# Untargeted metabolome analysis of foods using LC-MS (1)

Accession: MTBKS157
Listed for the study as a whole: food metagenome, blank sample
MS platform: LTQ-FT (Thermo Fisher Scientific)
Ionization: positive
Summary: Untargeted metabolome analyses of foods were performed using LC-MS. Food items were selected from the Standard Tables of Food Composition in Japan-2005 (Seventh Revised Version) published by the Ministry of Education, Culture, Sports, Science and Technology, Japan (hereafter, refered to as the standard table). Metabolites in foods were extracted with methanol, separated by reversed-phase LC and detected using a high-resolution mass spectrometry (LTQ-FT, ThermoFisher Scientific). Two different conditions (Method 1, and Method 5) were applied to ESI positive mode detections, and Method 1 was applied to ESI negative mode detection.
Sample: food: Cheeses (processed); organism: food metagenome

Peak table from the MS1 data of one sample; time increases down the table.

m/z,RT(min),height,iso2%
991.957,46.89,9.0e5,-
906.779,46.89,8.6e5,-
1016.852,46.89,7.7e5,-
1082.042,46.89,7.2e5,-
1409.655,46.89,5.3e5,-
846.326,46.89,5.0e5,-
1409.539,46.89,4.7e5,-
846.393,46.89,4.3e5,-
1153.263,46.89,4.0e5,-
1066.412,46.89,3.9e5,-
1108.596,46.89,3.7e5,-
850.533,46.89,3.5e5,-
1409.431,46.89,3.3e5,-
906.636,46.91,1.2e6,-
976.454,46.91,8.2e5,-
915.883,46.91,7.9e5,-
1057.573,46.91,7.8e5,-
1057.742,46.91,7.3e5,-
943.515,46.91,7.0e5,-
943.350,46.91,6.3e5,-
998.722,46.91,6.2e5,-
1153.345,46.91,5.8e5,-
1322.498,46.91,5.4e5,-
1016.779,46.91,5.3e5,-
1322.388,46.91,5.3e5,-
943.562,46.91,5.3e5,-
1061.138,46.91,5.2e5,-
1322.719,46.91,5.1e5,-
1190.249,46.91,4.8e5,-
906.349,46.91,4.4e5,-
793.493,46.91,4.2e5,-
1066.010,46.91,4.1e5,-
1081.862,46.91,3.5e5,-
1269.292,46.91,3.3e5,-
1432.726,46.91,3.0e5,-
915.497,46.91,2.9e5,-
992.040,46.94,9.8e5,-
999.075,46.94,9.2e5,-
998.957,46.94,8.4e5,-
915.729,46.94,8.4e5,-
915.806,46.94,7.7e5,-
690.555,46.94,7.6e5,-
1212.873,46.94,7.3e5,-
1082.315,46.94,7.2e5,-
613.827,46.94,7.1e5,-
1082.133,46.94,6.6e5,-
1132.283,46.94,6.1e5,-
999.191,46.94,6.1e5,-
1153.899,46.94,5.8e5,-
855.501,46.94,5.5e5,-
943.404,46.94,5.4e5,-
915.652,46.94,5.3e5,-
976.530,46.94,5.2e5,-
915.959,46.94,5.1e5,-
894.011,46.94,5.0e5,-
992.291,46.94,4.8e5,-
916.038,46.94,4.6e5,-
1190.341,46.94,4.4e5,-
1057.908,46.94,4.0e5,-
1203.543,46.94,3.9e5,-
1153.990,46.94,3.9e5,-
1190.046,46.94,3.2e5,-
1189.940,46.94,2.8e5,-
776.427,46.96,1.4e6,-
998.838,46.96,1.3e6,-
1061.202,46.96,1.0e6,-
1061.390,46.96,1.0e6,-
1061.328,46.96,9.5e5,-
1212.806,46.96,9.0e5,-
1057.407,46.96,8.7e5,-
893.750,46.96,8.2e5,-
893.855,46.96,8.0e5,-
943.571,46.96,7.7e5,-
1081.953,46.96,7.3e5,-
827.383,46.96,6.6e5,-
1061.453,46.96,6.5e5,-
850.391,46.96,6.2e5,-
1203.271,46.96,5.9e5,-
1131.821,46.96,5.7e5,-
943.629,46.96,5.5e5,-
1061.074,46.96,5.2e5,-
992.204,46.96,4.9e5,-
602.333,46.96,4.5e5,-
943.681,46.96,4.5e5,-
1061.014,46.96,4.2e5,-
1153.809,46.96,4.1e5,-
992.372,46.96,3.9e5,-
1016.702,46.96,3.9e5,-
867.469,46.96,2.3e5,-
1103.178,46.99,1.4e6,-
1018.548,46.99,1.3e6,-
1203.102,46.99,1.2e6,-
1103.262,46.99,1.0e6,-
1131.951,46.99,9.4e5,-
827.634,46.99,8.6e5,-
1082.226,46.99,8.6e5,-
882.408,46.99,7.7e5,-
882.809,46.99,7.6e5,-
1212.733,46.99,6.8e5,-
1103.509,46.99,6.8e5,-
